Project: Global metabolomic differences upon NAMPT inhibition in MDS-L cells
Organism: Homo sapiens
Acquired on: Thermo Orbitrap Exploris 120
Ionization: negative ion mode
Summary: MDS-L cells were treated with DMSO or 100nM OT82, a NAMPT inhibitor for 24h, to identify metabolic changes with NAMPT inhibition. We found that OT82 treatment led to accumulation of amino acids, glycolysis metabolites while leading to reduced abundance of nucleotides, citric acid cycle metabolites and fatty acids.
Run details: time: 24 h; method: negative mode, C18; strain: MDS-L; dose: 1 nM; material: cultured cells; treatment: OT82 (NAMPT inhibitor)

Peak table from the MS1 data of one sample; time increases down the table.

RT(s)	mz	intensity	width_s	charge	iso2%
150	764.523	6.1e4	14	-	-
150	185.045	6.0e4	5	-	-
150	445.336	3.4e4	4	-	-
150	601.523	6.1e4	2	-	-
150	450.297	4.9e4	6	-	-
150	341.270	4.6e4	1	-	-
150	303.109	4.3e4	6	-	-
150	102.957	3.6e4	2	-	-
150	135.043	2.7e4	2	-	-
151	120.032	1.6e5	23	-	-
151	555.481	1.3e5	4	-	-
151	112.923	4.5e4	2	-	-
151	513.355	4.4e4	2	-	-
151	451.325	4.3e4	11	-	-
151	731.436	4.2e4	2	-	-
151	285.098	3.5e4	3	-	-
151	422.328	1.0e5	12	1	-
151	551.363	8.0e4	2	-	-
151	680.478	4.7e4	4	-	-
151	633.459	4.6e4	4	-	-
151	71.014	4.2e4	9	-	-
151	116.945	3.1e4	4	-	-
151	545.264	3.0e4	3	-	-
151	307.205	3.6e4	1	-	-
151	128.933	3.1e4	3	-	-
151	543.481	1.7e5	2	1	-
151	66.018	7.5e4	2	-	-
151	517.393	6.8e4	3	-	-
151	531.391	3.4e4	2	-	-
151	136.991	2.9e4	2	-	-
152	301.217	2.6e5	1	-	-
152	711.980	4.9e4	4	-	-
152	556.485	4.7e4	4	-	-
152	185.045	4.7e4	4	-	-
152	671.298	4.3e4	2	-	-
152	249.985	4.0e4	5	-	-
152	313.238	4.0e4	4	-	-
152	283.082	3.9e4	2	-	-
152	227.056	3.1e4	3	-	-
152	137.987	3.7e4	5	-	-
152	82.029	3.3e4	4	-	-
152	332.174	3.2e4	2	-	-
152	239.060	3.1e5	2	-	-
152	342.173	6.7e4	2	-	-
152	165.041	5.9e4	2	-	-
152	433.335	4.3e4	7	-	-
152	115.921	4.1e4	4	-	-
152	491.191	3.4e4	3	-	-
152	565.246	3.0e4	3	-	-
152	295.189	2.9e4	3	-	-
152	223.028	1.1e5	2	-	-
152	596.348	6.0e4	1	-	-
152	497.093	5.4e4	1	-	-
152	501.398	4.4e4	18	-	-
152	168.034	4.3e4	10	-	-
152	561.438	4.1e4	7	-	-
152	315.109	3.2e4	3	-	-
152	285.207	2.7e4	5	-	-
153	408.269	8.5e4	2	-	-
153	240.077	4.2e4	7	-	-
153	189.077	3.8e4	4	-	-
153	865.573	3.4e4	7	-	-
153	612.386	8.1e4	3	-	-
153	275.114	4.1e4	2	-	-
153	155.035	3.6e4	5	-	-
153	99.926	2.2e5	9	-	-
153	162.914	4.8e4	9	-	-
153	775.549	4.6e4	2	-	-
153	75.009	4.6e4	4	-	-
153	94.925	4.5e4	2	-	-
153	288.778	4.3e4	10	-	-
153	218.852	3.4e4	2	-	-
153	343.177	3.4e4	5	-	-
153	246.106	3.3e4	5	-	-
153	257.067	3.1e4	6	-	-
153	323.090	2.8e4	4	-	-
154	112.955	1.1e5	2	-	-
154	194.906	5.5e4	9	-	-
154	383.317	4.6e4	2	-	-
154	317.124	4.3e4	1	-	-
154	687.578	4.3e4	3	-	-
154	317.161	4.2e4	6	-	-
154	627.539	4.0e4	1	-	-
154	527.199	3.0e4	2	-	-
154	145.027	2.8e4	2	-	-
154	206.960	2.7e4	1	-	-
154	165.019	2.4e5	40	-	-
154	83.025	1.9e5	1	-	-
154	285.244	8.2e4	1	-	-
154	749.525	4.5e4	10	-	-
154	392.284	4.5e4	6	-	-
154	269.249	4.1e4	5	-	-
154	249.153	3.1e4	3	-	-
154	289.093	2.7e4	2	-	-
154	339.290	1.4e5	2	1	-
154	366.217	8.0e4	2	-	-
154	141.924	5.1e4	5	-	-
154	241.996	5.1e4	4	-	-
154	122.024	3.9e4	4	-	-
154	417.211	3.6e4	5	-	-
